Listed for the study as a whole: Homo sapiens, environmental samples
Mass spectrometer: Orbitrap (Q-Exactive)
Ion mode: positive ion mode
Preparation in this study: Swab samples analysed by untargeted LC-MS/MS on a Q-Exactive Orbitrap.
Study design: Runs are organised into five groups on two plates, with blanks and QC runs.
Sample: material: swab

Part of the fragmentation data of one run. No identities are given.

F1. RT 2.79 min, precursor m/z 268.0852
105.0340;9% 123.0819;2% 171.0353;7% 181.1028;3% 189.0462;7% 209.0522;6% 227.0589;44% 228.0653;3% 245.0461;5% 245.0694;100% 246.0730;12% 263.0799;49% 264.0871;6%

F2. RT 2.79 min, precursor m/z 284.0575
151.9783;2% 187.0074;5% 225.0240;8% 239.1502;3% 243.0358;8% 245.0695;11% 253.0892;3% 261.0418;100% 262.0449;15% 263.0474;2% 263.0844;3% 279.0566;8%

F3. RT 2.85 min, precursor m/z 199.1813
88.9688;20% 90.9487;5% 95.0506;14% 95.0864;5% 99.0452;5% 100.0761;40% 106.9931;6% 107.9519;13% 114.9727;6% 125.0026;19% 125.9626;16% 128.9508;100% 131.9756;5% 135.9471;29% 140.0467;37% 146.9631;62% 153.9560;24% 155.0715;5% 155.9758;9% 158.0051;11% 158.9614;37% 169.0508;8% 176.9737;14% 177.9590;11% 177.9811;5% 181.0870;8% 194.9466;13% 199.1807;46%

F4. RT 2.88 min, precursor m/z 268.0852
81.0713;6% 95.0864;10% 110.0118;5% 125.0615;5% 133.0870;5% 167.1097;6% 171.0336;8% 209.1198;6% 227.0593;51% 245.0471;9% 245.0694;100% 246.0762;11% 249.1500;7% 251.1305;6% 263.0803;54% 264.0872;7%

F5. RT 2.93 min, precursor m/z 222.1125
89.0609;9% 91.0554;11% 93.0711;8% 113.9652;36% 119.0494;52% 119.0872;7% 121.0662;11% 135.0457;12% 137.0607;10% 141.9601;31% 149.0250;10% 153.9605;9% 155.9745;87% 156.9842;38% 159.9473;10% 159.9691;43% 163.0412;34% 163.0767;14% 163.1136;8% 165.0549;9% 174.9946;8% 176.9829;23% 177.9563;58% 178.1250;44% 199.9987;10% 200.9721;87% 205.1250;14% 222.1160;100%

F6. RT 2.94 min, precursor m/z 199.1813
83.0870;12% 88.9698;14% 90.9490;6% 93.0710;5% 95.0505;19% 95.0865;7% 100.0771;45% 106.9934;12% 107.9516;6% 114.9725;10% 125.0041;14% 125.9629;12% 128.9508;100% 131.9756;6% 135.9471;40% 140.0486;31% 146.9611;69% 153.9581;25% 155.0721;12% 155.9759;5% 158.0043;6% 158.9611;34% 169.0509;8% 176.9723;8% 177.9586;6% 181.0884;13% 194.9458;6% 199.1803;49%

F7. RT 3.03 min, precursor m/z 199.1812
81.0711;7% 83.0867;11% 85.0659;6% 88.9698;14% 93.0711;6% 95.0505;17% 95.0869;14% 100.0762;33% 107.9515;6% 109.1026;6% 114.0558;6% 114.9731;12% 123.0451;6% 125.0042;16% 125.9620;6% 128.9524;100% 131.9747;9% 135.9455;33% 140.0468;31% 146.9632;76% 153.9579;25% 155.9763;7% 158.0049;7% 158.9636;42% 176.9744;16% 177.9812;6% 194.9456;6% 199.1802;49%

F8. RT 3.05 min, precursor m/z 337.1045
117.1570;3% 146.0464;2% 149.0623;3% 149.0728;15% 288.3280;3% 296.1555;3% 300.9378;3% 301.0229;3% 332.8889;3% 337.1037;100%

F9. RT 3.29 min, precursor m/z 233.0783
76.9722;6% 84.9610;32% 88.0230;28% 98.0765;7% 99.9874;100% 117.9976;67% 136.0096;7% 142.1172;7% 146.8260;6% 170.9590;7% 174.1306;6% 176.9397;10% 188.9710;28% 189.0447;7% 197.2143;7% 204.9356;7% 206.9790;48% 210.9537;29% 211.9869;10% 229.9974;11% 233.0818;75%

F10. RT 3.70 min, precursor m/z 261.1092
84.9610;19% 90.9780;100% 98.0034;15% 133.9695;15% 149.0248;31% 175.0295;30% 206.8468;15% 237.9108;28% 238.9491;15%

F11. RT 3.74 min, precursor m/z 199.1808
81.0713;17% 83.0869;15% 88.9697;14% 90.9487;7% 95.0505;19% 95.0871;14% 97.0663;13% 100.0760;48% 107.9519;6% 109.1029;5% 114.0561;5% 114.9726;6% 121.1027;5% 125.0040;20% 128.9508;100% 131.9757;6% 135.1182;4% 135.9453;35% 139.0760;5% 140.0467;36% 146.9632;71% 153.9559;22% 155.0716;5% 155.9763;5% 158.0042;5% 158.9636;45% 176.9742;17% 199.1835;59%

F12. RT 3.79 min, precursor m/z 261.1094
84.9608;3% 90.9779;16% 149.0249;5% 175.0290;5% 179.0677;3% 214.2168;37% 261.1090;100%

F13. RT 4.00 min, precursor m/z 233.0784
76.9721;7% 84.9608;12% 88.0226;12% 99.9873;90% 117.9980;75% 135.0185;6% 136.0092;11% 167.0709;7% 176.9405;6% 188.9699;20% 202.1828;6% 206.9820;44% 210.9528;9% 211.9869;12% 229.9973;9% 233.0780;100%

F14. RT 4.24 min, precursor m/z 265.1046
99.0450;78% 101.0956;58% 109.0665;62% 160.8079;59% 196.2216;54% 207.1009;60% 209.1164;63% 220.9084;100%

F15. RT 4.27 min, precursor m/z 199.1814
81.0710;13% 83.0869;5% 88.9697;15% 93.0712;7% 95.0502;15% 95.0869;17% 97.1026;5% 100.0760;48% 107.0865;11% 107.9516;6% 114.9723;6% 121.1024;4% 123.0455;7% 125.0038;8% 125.9621;13% 128.9508;100% 131.9754;6% 135.9471;27% 140.0469;36% 146.9632;63% 153.9559;26% 155.0717;8% 155.9760;12% 158.0050;5% 158.1561;5% 158.9619;39% 176.9734;6% 199.1806;64%

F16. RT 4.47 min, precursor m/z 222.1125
91.0555;9% 93.0709;8% 95.0866;7% 105.0713;5% 113.9652;26% 114.9492;5% 119.0509;31% 123.0821;6% 124.0878;5% 131.9753;6% 137.9658;20% 141.9603;29% 149.0233;100% 155.9749;58% 156.9846;23% 159.9479;5% 159.9712;30% 163.0402;14% 163.0769;15% 174.9951;8% 177.0570;23% 177.9588;46% 178.1250;25% 199.9997;5% 200.9723;70% 205.1253;6% 205.1610;5% 222.1157;59%

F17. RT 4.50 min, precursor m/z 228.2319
81.0713;87% 83.0867;18% 84.9608;29% 85.0662;14% 91.0554;13% 95.0872;100% 97.1023;17% 100.1136;13% 105.0714;15% 109.0666;17% 109.1028;61% 110.0639;11% 112.1106;17% 123.1186;19% 124.0885;14% 128.9519;18% 148.0885;19% 159.0098;21% 163.9420;27% 175.1510;71% 176.9179;14% 177.0206;55% 181.9539;14% 186.9602;13% 187.0049;22% 189.1158;26%

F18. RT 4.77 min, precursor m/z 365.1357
90.9776;7% 177.1302;6% 206.9313;14% 224.9414;12% 225.7922;6% 292.0918;6% 365.1349;100%

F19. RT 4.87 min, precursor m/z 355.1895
90.9771;46% 135.0453;5% 158.9664;7% 163.0767;7% 164.0832;30% 165.0894;5% 189.0930;7% 191.1090;10% 193.1241;6% 202.9279;4% 220.9372;27% 255.7570;5% 281.1210;7% 285.1167;23% 299.1286;50% 300.1373;18% 308.8727;5% 308.9058;23% 309.9045;8% 355.1893;100%

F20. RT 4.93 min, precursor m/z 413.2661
80.9488;8% 90.9778;6% 95.0374;5% 115.0870;100% 116.0715;11% 119.0870;22% 123.0828;6% 133.0884;6% 230.2645;7% 231.8419;6% 301.1451;10% 389.6837;7%

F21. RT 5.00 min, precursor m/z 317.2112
81.0709;9% 88.0768;9% 93.0709;7% 95.0863;14% 109.1023;7% 119.0868;8% 123.1180;9% 133.1026;10% 135.1180;15% 149.0610;15% 150.0644;15% 163.1136;37% 197.1339;8% 201.1662;12% 253.1971;10% 270.2790;100% 271.2097;43% 273.1876;14% 312.1680;8%

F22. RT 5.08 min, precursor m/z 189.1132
95.0870;3% 105.0708;2% 105.9639;4% 107.0606;78% 108.0650;10% 115.0414;2% 116.9673;4% 119.0865;4% 124.0561;2% 125.0718;2% 129.1094;2% 131.0872;2% 133.1026;4% 139.9836;4% 147.1172;2% 148.0868;83% 149.0251;11% 149.0922;9% 156.0958;2% 167.9773;15% 171.1187;4% 189.1157;100%

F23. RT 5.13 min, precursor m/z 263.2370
81.0671;7% 81.0711;39% 83.0864;7% 85.0658;10% 93.0711;9% 95.0870;62% 97.1021;7% 99.0452;7% 99.0816;6% 105.0711;14% 107.0867;13% 109.1028;39% 111.0819;8% 119.0864;9% 121.1020;20% 123.1185;28% 133.1024;13% 135.1181;7% 147.1180;10% 149.1340;6% 161.1345;11% 162.1117;6% 205.9503;6% 245.1922;8% 245.2261;46% 247.1723;9% 263.2409;100%

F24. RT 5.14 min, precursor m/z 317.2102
95.0866;6% 109.1020;4% 111.0814;4% 135.1183;4% 149.0609;7% 150.0643;5% 220.8966;4% 221.1202;4% 226.0845;3% 229.1609;4% 271.1778;4% 271.2104;16% 272.2136;4% 273.1888;7% 299.2041;12% 301.1842;9% 301.2182;4% 308.8673;4% 317.2090;100%

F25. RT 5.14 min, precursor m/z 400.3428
101.0611;2% 116.0718;3% 172.1331;100% 173.1389;11% 282.2838;3% 284.2293;4% 284.2579;72% 285.2608;13% 296.2975;4% 297.3009;3% 311.2979;2% 355.1939;8% 400.3421;97%

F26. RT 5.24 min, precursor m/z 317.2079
81.0711;36% 88.0766;29% 90.9777;33% 92.9177;18% 109.1024;40% 113.0609;31% 119.0873;22% 133.1029;29% 137.0971;26% 149.0607;27% 149.0976;85% 150.0645;42% 174.2111;20% 175.1135;23% 189.1291;25% 203.1457;27% 213.1667;25% 255.1763;33% 259.1718;42% 271.1697;78% 271.2094;99% 272.1765;31% 273.1883;100% 299.1687;32% 299.2026;47% 301.1842;47% 301.2169;76%

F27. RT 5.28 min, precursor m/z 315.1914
105.0339;18% 106.0874;3% 149.0597;100% 150.0632;15% 271.2098;4% 299.2053;4% 315.1909;43%

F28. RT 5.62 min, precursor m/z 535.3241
85.1023;1% 85.8991;1% 111.0459;1% 126.1028;1% 199.0605;1% 299.0639;1% 344.8665;1% 467.8460;2% 535.3237;100%

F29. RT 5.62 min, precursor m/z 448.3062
121.0663;3% 145.0648;35% 145.0879;5% 146.0681;4% 147.0824;3% 173.0986;3% 201.1273;100% 202.1306;17% 203.1432;5% 255.1411;3% 257.1894;20% 258.1973;4% 259.1367;3% 273.1481;23% 274.1518;5% 283.1321;11% 301.1431;24% 302.1519;5% 319.1183;4% 319.1537;65% 320.1573;15% 329.2105;10% 330.2197;3% 339.1943;3% 357.2051;6% 375.1713;3% 375.2163;65% 376.2194;19%

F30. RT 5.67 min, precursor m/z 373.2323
81.0711;2% 90.9771;60% 201.1297;2% 327.1719;3% 327.2268;100% 328.2304;24% 329.2422;6%

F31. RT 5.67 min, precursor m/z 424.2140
89.0608;2% 109.1026;2% 189.0082;2% 243.0712;3% 257.0870;2% 333.1509;8% 335.1664;35% 336.1761;11% 337.1255;3% 337.1820;100% 338.1849;29% 339.1853;5% 353.1770;7% 355.1926;90% 356.1960;24% 357.2037;3% 365.2181;3% 378.2090;5%

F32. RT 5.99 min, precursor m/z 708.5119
115.0764;2% 327.0827;8% 383.1403;27% 384.1508;9% 439.2032;55% 440.2077;18% 441.2155;3% 495.1986;4% 495.2646;100% 496.2690;41% 497.2803;5% 551.3270;41% 552.3316;23% 607.3895;37% 608.3931;24% 609.4053;5% 663.4531;37% 664.4549;24% 665.4676;5%

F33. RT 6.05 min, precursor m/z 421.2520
85.0774;4% 95.0866;4% 116.9729;4% 145.0168;3% 149.0252;9% 158.9970;3% 165.0377;3% 173.0116;5% 174.9922;12% 177.0073;7% 189.0054;14% 199.0284;3% 203.0231;4% 335.1724;20% 336.1749;4% 337.1830;22% 338.1919;9% 339.1981;19% 340.2057;7% 341.2024;4% 353.1846;9% 355.1991;24% 357.2081;100% 358.2115;29% 359.2090;25% 375.2179;40% 376.2223;14% 377.2188;16%

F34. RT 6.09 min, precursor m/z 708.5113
327.0773;10% 383.1400;27% 384.1442;8% 439.1446;2% 439.2027;59% 440.2058;19% 441.2166;2% 495.1624;4% 495.1981;4% 495.2651;100% 496.2686;39% 497.2698;4% 551.3276;51% 552.3311;26% 553.3458;3% 607.2952;2% 607.3903;66% 608.3940;35% 609.3970;6% 663.4531;49% 664.4563;32% 665.4591;7%

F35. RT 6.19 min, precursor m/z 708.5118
87.0451;7% 106.9045;6% 109.8766;7% 115.0765;10% 117.0924;14% 175.1346;7% 245.7284;6% 383.1455;14% 384.1512;11% 402.1619;7% 439.2110;43% 440.2136;24% 495.2646;100% 496.2781;34% 551.3391;41% 552.3398;23% 607.3905;51% 608.4012;28% 663.4689;38% 664.4676;13%

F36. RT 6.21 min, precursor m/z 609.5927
85.0771;3% 88.0771;17% 282.2786;97% 283.2830;22% 310.2775;6% 310.3098;100% 311.3149;24% 325.3212;37% 326.3106;9% 326.3335;2% 327.3107;3% 343.3315;31% 344.3380;3% 353.3528;38% 354.3471;10% 355.0717;3% 371.3622;24% 372.3714;4% 591.5811;20% 592.5821;15% 593.5961;3% 609.5919;20%

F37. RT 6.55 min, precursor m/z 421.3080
85.1022;1% 87.0928;1% 89.0609;1% 95.0866;1% 110.0722;1% 151.0993;1% 309.1903;6% 310.1917;1% 357.2129;1% 365.2474;21% 366.2509;6% 421.3095;100%

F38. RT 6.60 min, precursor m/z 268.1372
81.0711;8% 89.0611;27% 95.0868;23% 97.0772;8% 98.9846;100% 109.1024;11% 111.0809;8% 120.0567;7% 122.0725;8% 133.0876;29% 135.0677;6% 147.0682;27% 148.0883;7% 149.0836;8% 161.0837;12% 185.0836;10% 186.0794;8% 188.0943;11% 195.1227;66% 202.1109;8% 209.1194;7% 223.1202;24% 225.1289;8% 227.1041;42% 229.1213;16% 241.1223;7% 251.2028;8% 268.1356;31%

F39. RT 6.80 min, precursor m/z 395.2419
84.9888;5% 85.0774;9% 95.0864;6% 110.0726;6% 112.0880;8% 159.8587;6% 229.1604;7% 245.8571;6% 303.2327;8% 315.9211;7% 349.2340;63% 350.2443;9% 395.2412;100%

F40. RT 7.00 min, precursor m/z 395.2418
85.0773;3% 110.0726;3% 112.0886;5% 189.0079;4% 206.1206;5% 303.2339;12% 349.2339;37% 350.2460;11% 395.2404;100%

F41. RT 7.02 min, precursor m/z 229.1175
81.0460;9% 93.0459;9% 95.0866;5% 98.0728;9% 106.0404;17% 107.0619;12% 110.0729;18% 120.0570;12% 122.0730;14% 130.9676;8% 134.0732;10% 146.0730;14% 147.0665;74% 147.0801;12% 148.0745;13% 148.0886;27% 149.0718;7% 149.0840;24% 161.0844;15% 162.0910;6% 163.0999;14% 187.0979;57% 188.0940;28% 188.1081;100% 189.1144;35% 190.1109;11% 202.1117;9% 214.1118;10%

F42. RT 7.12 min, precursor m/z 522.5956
87.0932;2% 263.9915;2% 270.3190;3% 315.9861;2% 345.2178;2% 381.3324;3% 439.8500;3% 474.9525;2% 487.4762;2% 495.8317;13% 522.5975;100%

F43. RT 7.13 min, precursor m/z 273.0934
95.0614;3% 106.0878;3% 109.0772;3% 110.0723;5% 111.0811;5% 112.0880;8% 122.0731;3% 124.0882;3% 136.0893;3% 137.0840;4% 146.9993;4% 148.0887;3% 149.0984;3% 150.1044;12% 163.0989;3% 165.0106;10% 174.0111;11% 176.0083;3% 190.1108;4% 201.1656;3% 203.1446;3% 205.1224;3% 229.1238;3% 230.1419;4% 231.1389;4% 232.0721;10% 232.8435;2% 273.0941;100%

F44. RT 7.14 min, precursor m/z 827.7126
81.0709;5% 83.0868;4% 95.0871;12% 381.9593;3% 549.4962;4% 571.4743;6% 684.8374;3% 827.7082;100%

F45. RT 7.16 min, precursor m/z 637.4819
98.9961;6% 177.1296;13% 191.1089;12% 219.1041;8% 233.1896;67% 234.1948;9% 237.1160;7% 275.1665;7% 293.1571;12% 295.1712;19% 349.2211;26% 395.2275;11% 433.2772;9% 491.7319;7% 563.4201;28% 564.4195;9% 619.4719;100% 620.4751;46%

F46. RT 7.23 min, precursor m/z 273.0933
97.0659;2% 109.0771;2% 110.0726;2% 112.0883;2% 112.8971;2% 116.0588;2% 125.0835;2% 135.0817;4% 136.0882;3% 146.9985;5% 147.0689;2% 149.0832;2% 150.1045;15% 161.0834;2% 163.0996;2% 165.0102;7% 167.0092;3% 174.0113;11% 176.0088;3% 214.1138;2% 230.1423;3% 231.1039;2% 232.0741;7% 258.2007;3% 273.0939;100%

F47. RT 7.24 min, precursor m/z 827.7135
81.0712;3% 85.1022;2% 95.0868;7% 109.1025;3% 115.0768;2% 117.0918;2% 121.1024;3% 123.1177;3% 136.1239;2% 147.1586;2% 195.2239;2% 456.4741;2% 536.3867;2% 549.4968;4% 551.5131;4% 571.4778;8% 572.4782;4% 573.4986;3% 694.6553;2% 827.7084;100%

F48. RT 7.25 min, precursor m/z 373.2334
84.9094;5% 90.9781;72% 108.9863;5% 135.9853;5% 184.1233;6% 327.2261;100% 328.2376;26% 373.2376;25%

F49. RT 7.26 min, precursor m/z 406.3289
85.0772;7% 108.1476;5% 280.1326;7% 360.3238;76% 361.3351;34% 406.3277;100%

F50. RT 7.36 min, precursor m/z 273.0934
97.0662;19% 109.0774;21% 110.0723;33% 112.0883;29% 122.0725;22% 124.0884;61% 135.0820;24% 136.0883;22% 146.9993;31% 148.0880;24% 149.0838;25% 150.0935;27% 150.1049;97% 151.9431;27% 161.0839;23% 163.0997;21% 165.0106;100% 174.0113;90% 176.0086;34% 201.1666;34% 203.1449;30% 204.0885;18% 230.1413;46% 232.0725;63% 233.0794;19% 256.2662;33% 257.1533;23% 258.2018;29%

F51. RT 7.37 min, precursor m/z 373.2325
81.1135;3% 90.9771;59% 181.8004;3% 327.2267;100% 328.2361;21% 373.2348;35%
